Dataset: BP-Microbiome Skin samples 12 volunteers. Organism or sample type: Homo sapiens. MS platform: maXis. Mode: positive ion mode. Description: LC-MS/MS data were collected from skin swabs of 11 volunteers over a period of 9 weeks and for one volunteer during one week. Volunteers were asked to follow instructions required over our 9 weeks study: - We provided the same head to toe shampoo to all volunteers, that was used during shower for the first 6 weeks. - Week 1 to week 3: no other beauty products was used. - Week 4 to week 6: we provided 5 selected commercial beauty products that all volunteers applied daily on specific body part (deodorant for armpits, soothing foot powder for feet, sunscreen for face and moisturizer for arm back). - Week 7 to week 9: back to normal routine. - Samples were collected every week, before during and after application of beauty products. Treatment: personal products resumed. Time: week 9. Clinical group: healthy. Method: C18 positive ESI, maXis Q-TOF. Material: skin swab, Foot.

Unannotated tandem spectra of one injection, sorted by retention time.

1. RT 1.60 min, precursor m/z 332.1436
mz,intensity
327.6681,5
313.0383,32
289.9200,32
285.0831,35
257.0786,23
256.7218,5
243.1339,44
238.9151,15
188.9954,5
184.1163,40
183.0927,42
179.9057,24
159.0916,24
149.0611,100
105.0346,42

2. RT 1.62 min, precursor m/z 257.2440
mz,intensity
257.2438,100
241.1418,53
239.1496,72
231.0562,32
196.1288,44
180.2178,5

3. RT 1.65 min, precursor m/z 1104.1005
mz,intensity
1094.8055,12
1040.8856,12
1000.3313,12
996.7382,18
976.7806,11
943.9768,13
931.9222,16
892.0385,13
866.0587,21
856.0198,14
843.9243,12
812.0132,16
768.0325,16
744.4225,18
709.7332,12
693.9289,16
454.9389,14
183.0993,100

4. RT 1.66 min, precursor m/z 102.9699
mz,intensity
97.0601,62
97.0268,100
88.0249,93
79.0151,88

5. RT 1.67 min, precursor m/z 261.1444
mz,intensity
245.2340,61
245.0660,57
242.9884,52
237.0507,77
225.1270,55
217.0871,39
209.1531,73
203.0658,37
200.0713,78
199.0603,72
198.1190,23
174.0745,70
164.9289,46
148.0592,48
139.0710,57
132.1047,100
86.0940,57

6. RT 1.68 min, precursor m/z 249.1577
mz,intensity
249.1545,53
245.9662,22
233.1219,48
233.0278,67
231.1562,12
230.0694,34
221.8313,100
177.9700,57
136.0934,43
136.0737,80

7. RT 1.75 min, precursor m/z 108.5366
mz,intensity
99.3294,17
98.6687,14
98.5621,30
98.5121,100
90.9441,44
88.3515,5

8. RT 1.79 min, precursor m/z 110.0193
mz,intensity
99.0125,86
96.0048,49
95.0086,9
93.9671,43
90.9470,39
87.0037,100
86.0072,49
82.9939,46
79.0132,41

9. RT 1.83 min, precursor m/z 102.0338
mz,intensity
97.0279,41
88.0222,63
84.9669,29
79.0180,100

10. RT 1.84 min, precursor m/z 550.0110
mz,intensity
526.9949,100
526.0112,37
508.1204,51
505.0555,65
493.1888,41
478.9583,44
475.0117,39
417.1924,45
372.8786,37
369.0536,27
365.2180,46
353.0090,44
342.9229,30
337.0983,43
321.9253,47
253.8538,32
229.9216,41
182.9045,41

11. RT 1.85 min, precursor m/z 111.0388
mz,intensity
111.0358,27
109.0609,34
99.0135,80
97.0405,37
96.0116,29
88.0219,100
88.0081,37
87.0039,21
79.0169,30
77.9988,22

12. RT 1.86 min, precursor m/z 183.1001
mz,intensity
183.0985,74
180.0766,17
177.9733,31
165.1357,23
159.9906,18
159.9706,100
152.0258,25
148.9701,18
141.9615,27
141.0519,20
140.9669,17
123.0807,19
123.0388,20
116.9743,25
113.9636,60
97.9687,43
97.9336,17
90.9432,20

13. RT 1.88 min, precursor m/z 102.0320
mz,intensity
97.0275,53
89.9338,28
88.0472,10
88.0210,100
79.0168,49

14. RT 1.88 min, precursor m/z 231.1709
mz,intensity
231.1701,100
198.0657,7
197.1101,21
195.1021,31
195.0724,25
190.9546,10
187.1226,22
170.9932,8
170.0950,30
102.9115,33

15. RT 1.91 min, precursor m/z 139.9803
mz,intensity
123.0805,64
121.0380,64
120.9833,44
117.9661,69
116.9645,74
99.0798,100
97.9630,51
81.0692,52
79.0539,87

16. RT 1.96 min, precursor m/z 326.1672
mz,intensity
316.0916,88
309.1394,49
308.1789,69
306.0747,84
303.2987,77
269.1473,65
265.1249,71
265.0537,74
234.1365,79
219.0508,57
213.0405,64
203.0004,100
173.0974,57
168.0426,51
159.0840,86
149.0962,82
121.0424,61
115.0770,65

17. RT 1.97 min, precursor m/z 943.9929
mz,intensity
943.9844,100
940.4000,16
827.0703,14
794.9107,12
777.5699,22
740.5595,13
690.9412,17
642.8567,14
638.6851,14
566.9448,17
453.9764,13
422.8632,13
395.4869,14
377.0356,17
351.0767,22
329.2352,19
307.2478,17
299.0553,20

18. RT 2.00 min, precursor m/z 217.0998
mz,intensity
200.0822,29
189.0937,49
184.1069,35
183.1019,100
181.0887,32
175.0776,23
171.1101,27
166.0923,32
165.0939,14
164.1509,49
145.1083,43
144.0809,94
139.0708,30
136.0792,29
99.0393,27
97.0952,29
95.0823,33
91.0513,37

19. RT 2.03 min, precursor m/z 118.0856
mz,intensity
118.0844,100
112.9712,20
82.0152,20

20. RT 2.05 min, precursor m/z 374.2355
mz,intensity
372.2337,11
358.2140,27
357.2130,100
355.1672,17
345.9554,20
331.2185,21
311.0928,15
292.9879,21
267.1096,15
254.1451,30
245.0159,26
243.0811,38
209.0839,24
201.1100,27
195.1195,19
147.0762,10
140.0666,25
133.0790,24

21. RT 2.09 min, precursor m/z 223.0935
mz,intensity
223.0933,100
207.1424,29
187.0954,31
177.9884,27
177.0745,4
176.0866,45
159.9653,48
159.1066,24
141.9575,31
123.0475,37
97.9670,53
86.0957,42

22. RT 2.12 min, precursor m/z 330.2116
mz,intensity
314.1845,19
313.1860,60
247.9964,21
231.1074,31
215.1463,21
207.1137,22
198.0991,35
189.1237,22
187.1523,20
177.1086,26
177.0850,26
151.0369,20
149.0608,100
139.0356,24
133.0857,26
102.0682,29
101.0625,30
99.9862,20

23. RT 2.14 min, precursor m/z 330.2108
mz,intensity
328.1897,24
314.1942,29
314.0060,32
313.1857,52
308.0356,27
303.1842,26
296.9412,29
289.1450,28
229.0690,29
226.0133,21
212.0925,34
201.1295,24
175.0644,28
163.0891,57
149.0587,100
145.0842,50
127.0397,44
103.0425,36

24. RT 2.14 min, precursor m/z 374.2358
mz,intensity
374.2406,42
372.2411,28
358.2004,36
357.2135,100
339.0789,39
316.1514,43
248.0214,48
239.0746,43
225.9715,32
225.1027,37
212.9417,35
194.9722,31
194.0683,22
173.0711,45
151.0882,26
119.0694,38
113.0578,30
110.0741,51

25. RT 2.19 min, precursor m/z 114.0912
mz,intensity
114.0917,100
97.0621,22

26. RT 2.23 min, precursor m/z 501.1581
mz,intensity
501.1565,100
492.5661,11
486.1150,13
442.0646,13
439.0687,11
301.1335,12
285.1098,20
283.1586,12
257.1296,13
188.0673,10
183.0496,12
182.0853,12
177.1010,12
163.0373,12
137.0586,11
129.1005,17
119.0950,12
111.0755,10

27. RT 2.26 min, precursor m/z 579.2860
mz,intensity
579.2818,100
577.3107,26
534.0797,24
533.1705,24
505.2385,25
502.1555,24
295.1560,37
281.1562,26
276.1289,24
257.1456,27
257.0363,29
236.9740,28
223.0913,25
219.9933,27
217.0869,25
216.9844,23
213.1102,27
139.0451,25

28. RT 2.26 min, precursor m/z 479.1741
mz,intensity
405.0359,55
391.0442,48
377.1014,48
352.1951,48
348.1293,51
311.1161,54
299.1070,63
275.1553,50
250.7718,58
209.0797,100
195.0535,69
185.0824,73
182.0596,55
179.0668,46
167.1624,48
167.0674,80
133.0495,63
115.0408,57

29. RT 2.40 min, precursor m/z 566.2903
mz,intensity
566.2908,100
461.1201,21
423.2027,27
407.1791,20
403.2255,40
389.0771,26
385.2438,24
366.7542,23
357.2232,21
350.1313,20
295.0535,22
282.1770,31
279.1431,25
277.1208,20
231.0996,31
223.1595,32
183.0765,27
173.0320,26

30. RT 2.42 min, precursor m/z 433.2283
mz,intensity
344.1829,44
343.9653,44
340.8129,56
302.1338,100
295.0604,42
293.9142,45
284.1227,59
267.1096,49
234.0361,48
227.0997,56
218.0809,41
195.1028,45
185.0508,52
157.0820,41
127.0376,46
112.0813,41
109.0650,46
85.0640,52

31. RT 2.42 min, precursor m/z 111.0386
mz,intensity
105.0154,41
99.0154,100
98.9394,29
91.0324,53

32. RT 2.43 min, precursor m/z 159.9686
mz,intensity
159.9694,100
153.9559,34
141.9527,31
140.9809,30
136.9573,32
130.9639,32
124.0263,45
115.9787,49
113.9601,81
113.0494,25

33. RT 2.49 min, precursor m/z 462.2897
mz,intensity
462.2859,57
446.2605,38
445.2658,100
432.2437,41
429.5037,39
424.1728,40
367.9814,29
328.1255,34
287.0569,31
216.0807,29
212.1016,37
173.1368,31
145.0852,59
133.0855,80
125.0447,30
120.0473,29
119.0691,28
89.0574,28

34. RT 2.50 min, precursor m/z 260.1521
mz,intensity
260.1510,33
245.1321,26
243.1567,22
243.1330,100
242.1060,28
225.1061,23
209.1157,45
207.1054,24
199.0631,40
197.1332,28
195.0808,24
191.1071,22
159.0716,32
151.1154,24
149.0939,23
132.1017,53
120.0821,22
95.0843,28

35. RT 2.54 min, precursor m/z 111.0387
mz,intensity
100.0300,69
99.0127,100
96.0093,64
92.9467,75
86.9909,81

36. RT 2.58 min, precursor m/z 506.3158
mz,intensity
506.3231,100
501.2654,46
490.2964,51
489.2907,62
405.0483,38
395.2502,39
350.0610,39
330.1416,39
313.0914,42
311.1352,39
270.1237,37
236.0906,45
189.1241,52
178.1185,43
151.0934,42
133.0855,93
116.0688,38
90.0658,37

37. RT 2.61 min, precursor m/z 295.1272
mz,intensity
295.1290,100
278.1148,13
277.1112,37
273.8974,15
264.0679,15
252.1023,14
232.0578,14
222.0565,14
219.1805,19
216.1333,13
205.0821,21
201.0031,14
184.1489,28
181.1158,17
180.0766,19
179.0218,14
178.0708,14
139.0441,20

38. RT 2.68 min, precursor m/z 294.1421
mz,intensity
277.1169,95
274.0717,44
261.1267,48
231.1096,77
223.8136,56
216.1237,43
193.0537,51
177.0047,52
173.1708,62
166.0867,70
149.1012,43
149.0599,53
124.9892,44
124.9670,48
120.0797,100
107.0709,45
99.0424,87
88.0529,51

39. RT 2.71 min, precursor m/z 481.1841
mz,intensity
479.2583,47
467.2148,48
329.1668,44
317.1296,50
315.1064,69
285.1066,69
271.1020,47
253.1004,48
242.1430,43
239.0503,41
223.1002,52
204.1244,100
203.1081,48
167.0686,45
166.0847,45
161.0584,42
132.0125,48
120.0821,41

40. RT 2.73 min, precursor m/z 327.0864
mz,intensity
327.0836,49
325.2438,25
309.1231,21
277.0481,23
252.0579,25
251.1277,26
225.0166,34
217.0519,32
205.0459,22
179.0722,26
177.0429,28
175.0358,100
151.0396,26
146.9654,22
137.1319,19
121.1278,32
113.0706,22
110.0597,21

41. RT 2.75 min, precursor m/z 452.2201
mz,intensity
452.2202,100
448.9124,55
445.6835,46
441.7306,53
433.1615,68
412.2292,44
408.1989,42
407.1754,56
394.9181,52
255.1985,73
244.1114,45
208.1394,46
184.0745,44
174.1662,43
155.0704,53
140.0502,51
137.0598,52
111.0588,48

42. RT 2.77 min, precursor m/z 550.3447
mz,intensity
550.3390,54
547.6298,43
533.3123,100
527.0691,45
384.9317,42
339.1158,43
306.1060,49
234.1547,45
230.1505,47
211.0084,50
194.0795,48
192.1100,43
181.0995,50
177.1142,45
145.0987,56
133.0815,50
101.0585,47
90.0638,55

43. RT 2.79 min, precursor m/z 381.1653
mz,intensity
381.1637,100
379.2193,16
365.2408,14
364.0943,16
346.1368,14
329.0371,13
187.1471,16
187.0784,18
183.0901,16
163.0755,13
157.0746,17
139.0530,50
127.0803,17
121.0753,16
120.0298,17
109.0941,13
109.0380,14
95.0630,17

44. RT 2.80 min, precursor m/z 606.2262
mz,intensity
600.4897,58
596.2543,57
555.2954,100
527.2886,64
480.9747,63
433.7327,57
398.1324,76
367.0590,60
346.0517,61
303.0670,58
290.1051,57
259.1131,73
237.1210,63
226.0435,67
194.0963,57
181.0729,68
176.0656,61
157.0646,67

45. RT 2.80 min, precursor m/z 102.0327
mz,intensity
99.5832,15
99.5336,100
90.5248,50
84.9541,33
74.9737,41

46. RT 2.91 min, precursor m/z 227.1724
mz,intensity
227.1724,28
215.0183,27
210.1750,26
209.1594,58
203.0544,31
192.1405,24
191.1454,32
180.1006,28
177.0532,25
153.0964,27
151.1086,29
149.0618,24
137.0947,28
127.1117,23
127.0758,23
123.0780,29
114.0910,100
99.0819,32

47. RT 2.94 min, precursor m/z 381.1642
mz,intensity
381.1644,100
363.2946,39
361.1305,39
344.2054,40
307.1228,39
249.1252,42
245.0567,42
241.0957,44
226.0616,43
208.0678,85
181.0783,44
167.0727,41
151.1081,39
147.1149,37
140.0691,50
137.0622,39
122.0486,44
121.0601,42

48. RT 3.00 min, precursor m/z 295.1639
mz,intensity
295.1648,100
285.0900,38
277.1430,58
267.1456,44
249.0906,49
240.0381,49
210.0885,36
202.0528,44
196.1039,44
169.0648,40
168.1071,43
160.0660,46
159.0490,36
153.1259,44
149.1181,46
145.0558,36
139.0450,50
93.0713,61

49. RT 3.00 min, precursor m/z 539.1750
mz,intensity
529.2625,36
395.4636,36
359.1583,39
357.1371,37
343.0996,49
330.0585,39
315.0854,43
297.1590,34
283.1440,35
269.0693,40
267.1521,56
219.1010,41
199.0715,41
197.0843,59
183.1493,41
181.0508,100
151.0363,37
139.8151,35

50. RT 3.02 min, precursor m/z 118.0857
mz,intensity
118.0838,100
113.9580,9
106.9474,2
97.9906,23

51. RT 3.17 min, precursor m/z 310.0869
mz,intensity
310.0909,100
291.1042,34
286.0272,34
274.1112,31
263.1094,55
249.1031,33
245.0939,31
238.0741,30
235.0785,29
229.0634,32
211.0770,41
207.1197,31
201.1384,34
193.1172,29
193.0316,29
187.0221,31
139.0484,48
116.0709,29

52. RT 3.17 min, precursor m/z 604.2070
mz,intensity
604.2127,100
601.7767,14
587.3033,15
543.0854,16
450.1813,21
441.1477,25
430.1797,19
313.2074,16
310.0771,15
309.0998,17
298.0424,18
263.1125,15
211.0953,16
210.0741,15
197.0730,14
185.0357,27
161.1191,18
133.0929,16

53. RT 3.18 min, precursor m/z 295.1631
mz,intensity
295.1656,100
286.6866,14
285.0531,14
277.1839,13
277.1541,17
265.1025,15
261.0913,18
256.8367,18
237.1145,18
168.1329,18
167.1497,19
144.0949,19
139.1178,17
139.0494,31
131.0869,18
121.0404,20
111.0840,17
98.9771,14

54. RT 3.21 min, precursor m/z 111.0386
mz,intensity
99.0118,79
95.0183,74
87.0019,100

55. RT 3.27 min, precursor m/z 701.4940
mz,intensity
701.4940,100
699.3221,12
683.2607,11
681.5219,18
591.2793,10
568.0959,10
557.3348,10
543.2612,10
478.0362,11
457.1164,12
456.2880,12
341.2315,10
329.1127,11
329.0190,12
297.1814,10
271.0816,12
200.0992,12
174.0980,10

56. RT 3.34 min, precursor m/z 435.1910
mz,intensity
435.1915,100
417.1555,5
415.2170,3
386.9156,3
368.1145,3
295.0979,3
283.1629,4
273.1934,4
267.1616,4
243.1214,4
141.0659,4
140.0520,6
139.0500,37
133.0667,6
121.0404,3
108.8450,3
108.0501,4
107.0483,14

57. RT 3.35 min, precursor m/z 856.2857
mz,intensity
800.2892,61
565.6534,55
540.2580,53
471.9272,53
435.1951,53
435.1163,52
377.1013,55
358.7578,53
344.1127,57
343.0973,96
339.0536,54
313.0862,66
293.1444,60
271.0847,58
269.0625,52
182.0558,100
181.0470,86
109.0442,58

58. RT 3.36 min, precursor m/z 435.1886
mz,intensity
435.1936,100
433.2480,24
417.1515,29
415.2331,38
337.0943,24
336.6529,22
309.1742,22
295.0910,21
281.1107,21
231.1347,25
221.0871,30
209.1356,20
181.0458,56
159.0463,21
140.0501,20
139.0489,39
133.0751,20
133.0653,36

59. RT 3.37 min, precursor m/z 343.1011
mz,intensity
341.2533,50
327.1589,55
311.1768,51
291.1939,48
289.1824,54
285.0627,54
283.0657,48
241.1108,49
208.1564,61
207.1166,46
181.0495,100
179.1093,51
177.0533,44
163.0750,85
154.0594,59
137.0582,50
117.0494,47
95.0853,52

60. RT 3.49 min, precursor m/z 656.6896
mz,intensity
583.8826,69
555.7310,52
507.2288,43
499.2775,45
431.2520,47
394.2112,61
375.1737,44
311.1981,46
311.1104,100
310.9702,43
272.9110,63
241.1048,44
227.0878,51
208.0877,57
205.0462,43
177.0481,48
147.0497,42
125.0202,52

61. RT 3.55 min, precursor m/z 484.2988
mz,intensity
484.2987,100
423.1702,37
401.0692,49
379.1116,37
331.1175,53
330.0765,38
320.1587,42
295.1152,32
267.1488,36
265.0442,32
260.9371,52
255.1001,34
253.0088,35
216.1186,35
155.0649,47
140.0620,43
133.0814,38
111.0777,36

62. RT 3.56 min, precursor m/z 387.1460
mz,intensity
370.2653,49
351.2185,46
335.1703,44
324.2050,45
321.1020,55
267.0643,49
251.0616,52
217.0987,53
207.0691,43
189.1213,53
186.0695,47
171.1129,47
164.0390,48
161.0648,43
151.0689,47
123.0454,100
107.0873,47
103.0588,51

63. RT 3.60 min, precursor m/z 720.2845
mz,intensity
686.6894,20
679.2914,16
555.6935,18
540.3369,21
421.1483,16
365.2597,19
353.1098,15
349.2058,20
343.1491,15
343.1052,34
331.1556,20
320.1479,18
285.1234,15
199.0627,33
189.0911,16
181.0481,100
167.0663,19
161.0761,17

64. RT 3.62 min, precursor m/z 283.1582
mz,intensity
283.1568,62
265.2646,44
265.0477,38
260.0871,51
255.0463,38
253.0913,58
211.0781,55
206.0798,55
205.1534,48
203.1509,61
203.0801,40
195.1004,100
167.1062,52
157.1246,58
155.1028,38
141.0945,60
133.0655,36
121.1061,68

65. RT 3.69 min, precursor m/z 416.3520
mz,intensity
416.3524,100
383.2085,12
379.1738,12
361.2250,12
355.1976,14
267.2074,12
265.1738,13
250.1868,12
245.1563,13
232.1608,12
217.1106,12
204.0812,12
187.1119,15
169.0777,13
161.0535,12
155.1052,13
137.0575,18
99.0463,15

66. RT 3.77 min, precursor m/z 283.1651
mz,intensity
281.1461,58
223.1298,46
223.0556,58
211.0662,45
202.9749,32
189.1268,36
182.0826,49
172.9797,46
167.0673,54
163.1464,52
163.0703,37
147.0786,55
139.0755,46
135.0816,46
133.0607,46
127.1160,46
107.0488,100
89.0611,35

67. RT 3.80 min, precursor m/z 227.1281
mz,intensity
227.1305,100
211.1387,15
209.1132,19
208.1395,25
189.0777,25
182.1258,19
181.1171,22
164.1206,20
149.1303,16
149.0516,17
146.0992,17
137.9667,19
135.1141,34
119.0865,17
113.0559,19
107.0514,17
97.0249,18
95.0848,21

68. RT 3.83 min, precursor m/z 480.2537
mz,intensity
478.3494,39
478.2816,39
465.3177,40
349.1762,50
311.1982,47
291.1285,43
283.1699,100
261.1138,39
249.0999,39
247.1241,45
220.1350,44
189.1280,40
176.9081,48
175.1146,41
137.0528,38
133.0883,84
115.0366,44
107.0461,55

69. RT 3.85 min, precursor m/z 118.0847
mz,intensity
118.0849,100
101.0606,23
97.5346,13
92.1931,2

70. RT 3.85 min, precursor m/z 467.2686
mz,intensity
465.2502,100
450.2613,48
449.2556,67
438.1115,46
431.2192,61
389.2734,47
338.1430,47
297.1472,60
293.0970,54
287.1646,74
266.2235,55
245.1389,75
220.1320,46
219.1451,48
192.0770,48
189.1677,50
182.0586,63
147.0763,54

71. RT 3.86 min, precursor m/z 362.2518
mz,intensity
345.2165,48
327.2186,57
315.1771,53
309.2067,100
226.0824,54
207.0510,45
189.0885,46
182.0533,46
177.0852,46
175.1067,59
167.0829,64
163.1034,75
163.0808,51
153.0865,52
147.0450,44
145.0965,52
101.0669,47
90.0092,49

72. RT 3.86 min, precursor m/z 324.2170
mz,intensity
306.2225,83
306.1982,100
305.1644,84
301.0941,86
291.1738,86
278.2108,84
278.1444,75
268.1505,92
247.1741,68
225.8404,69
200.1499,72
183.1062,77
179.1062,96
167.1034,69
152.1189,83
151.0982,77
121.0338,90
115.0771,68

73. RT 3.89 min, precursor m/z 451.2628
mz,intensity
449.2344,74
432.2185,66
431.3181,79
414.2617,75
400.2611,77
341.0956,71
323.0747,69
269.0724,61
265.1541,80
240.9442,69
225.1179,65
221.1122,100
209.0839,70
202.0838,82
185.0805,74
171.1024,70
151.0810,78
135.0424,75

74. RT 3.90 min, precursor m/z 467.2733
mz,intensity
467.2762,100
465.2559,17
447.2491,29
431.1778,20
430.2372,18
430.2042,18
412.2210,19
409.2115,21
295.1458,18
267.1389,22
189.1075,18
184.7967,18
167.1034,22
165.0922,26
140.0765,17
139.0474,51
97.0287,18
95.0804,21
